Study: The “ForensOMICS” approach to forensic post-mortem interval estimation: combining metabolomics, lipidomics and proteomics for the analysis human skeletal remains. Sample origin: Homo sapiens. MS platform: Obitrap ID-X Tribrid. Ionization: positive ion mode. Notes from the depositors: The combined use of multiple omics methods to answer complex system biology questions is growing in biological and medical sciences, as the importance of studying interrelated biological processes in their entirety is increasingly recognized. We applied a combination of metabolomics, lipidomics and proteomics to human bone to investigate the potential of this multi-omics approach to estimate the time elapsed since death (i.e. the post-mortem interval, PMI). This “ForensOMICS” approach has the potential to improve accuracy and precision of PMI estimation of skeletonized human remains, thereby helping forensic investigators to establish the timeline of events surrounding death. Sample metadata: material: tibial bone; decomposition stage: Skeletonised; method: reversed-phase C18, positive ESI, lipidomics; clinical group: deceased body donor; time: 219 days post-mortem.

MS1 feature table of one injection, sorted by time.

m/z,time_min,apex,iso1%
682.998,2.24,4.5e5,-
689.523,2.24,4.5e5,-
492.363,2.24,4.3e5,-
580.428,2.24,4.1e5,-
656.452,2.24,3.4e5,-
791.592,2.24,3.1e5,-
754.603,2.24,2.8e5,-
631.448,2.24,2.8e5,-
923.635,2.24,2.5e5,-
651.455,2.24,2.4e5,-
657.120,2.24,2.3e5,-
436.399,2.24,2.3e5,-
601.371,2.24,2.2e5,-
703.471,2.24,1.8e5,-
1009.742,2.24,1.7e5,-
686.137,2.24,1.7e5,67
600.367,2.26,4.5e5,-
846.496,2.26,3.3e5,-
880.528,2.26,3.0e5,-
671.128,2.26,2.2e5,-
627.770,2.27,2.3e5,-
641.777,2.28,3.1e5,129
627.101,2.29,5.3e5,68
663.456,2.29,2.2e5,-
514.391,2.29,1.8e5,-
612.426,2.31,5.6e5,86
502.374,2.31,5.2e5,-
747.566,2.31,4.7e5,29
946.152,2.31,3.3e5,-
880.614,2.31,3.2e5,-
629.468,2.31,3.1e5,-
472.378,2.31,3.0e5,-
458.348,2.31,2.7e5,34
556.342,2.31,2.5e5,-
656.787,2.31,2.3e5,-
609.436,2.31,2.3e5,59
470.852,2.31,2.1e5,-
529.415,2.31,1.9e5,-
686.504,2.31,1.7e5,-
887.608,2.32,6.8e5,84
607.429,2.32,4.4e5,-
909.621,2.32,4.3e5,113
1036.769,2.32,4.3e5,-
847.652,2.32,4.1e5,-
793.564,2.32,2.6e5,-
931.633,2.32,2.3e5,148
605.422,2.32,1.7e5,-
445.120,2.33,2.2e5,-
508.188,2.34,6.6e5,40
597.750,2.34,6.5e5,21
598.418,2.34,5.3e5,-
463.131,2.34,3.9e5,-
371.101,2.34,2.2e5,-
384.296,2.34,1.8e5,-
865.594,2.36,6.2e5,-
375.358,2.36,2.0e5,-
565.410,2.37,2.7e5,-
554.727,2.38,2.3e5,-
466.410,2.39,8.0e5,-
598.085,2.39,7.9e5,-
408.368,2.39,7.4e5,20
364.342,2.39,7.0e5,-
628.498,2.39,7.0e5,-
540.410,2.39,6.6e5,-
517.415,2.39,6.0e5,-
702.495,2.39,5.6e5,-
607.094,2.39,5.5e5,-
482.369,2.39,5.1e5,-
621.769,2.39,4.9e5,127
727.024,2.39,4.8e5,-
499.372,2.39,4.4e5,-
614.447,2.39,4.4e5,-
638.972,2.39,4.3e5,-
866.598,2.39,4.2e5,-
436.363,2.39,3.7e5,-
507.271,2.39,3.7e5,-
616.959,2.39,3.6e5,-
518.419,2.39,3.5e5,-
392.332,2.39,3.5e5,-
490.386,2.39,3.5e5,-
407.338,2.39,3.5e5,-
769.370,2.39,3.4e5,62
815.076,2.39,3.4e5,-
642.445,2.39,3.2e5,-
436.399,2.39,3.0e5,-
704.541,2.39,2.7e5,-
858.601,2.39,2.6e5,-
660.515,2.39,2.6e5,-
651.789,2.39,2.5e5,-
514.877,2.39,2.3e5,-
353.316,2.39,2.3e5,-
520.332,2.39,2.2e5,-
394.316,2.39,2.2e5,-
379.332,2.39,2.2e5,-
543.397,2.39,2.2e5,-
443.337,2.39,2.1e5,-
497.388,2.39,2.0e5,-
473.345,2.39,2.0e5,-
398.326,2.39,2.0e5,-
521.384,2.39,2.0e5,-
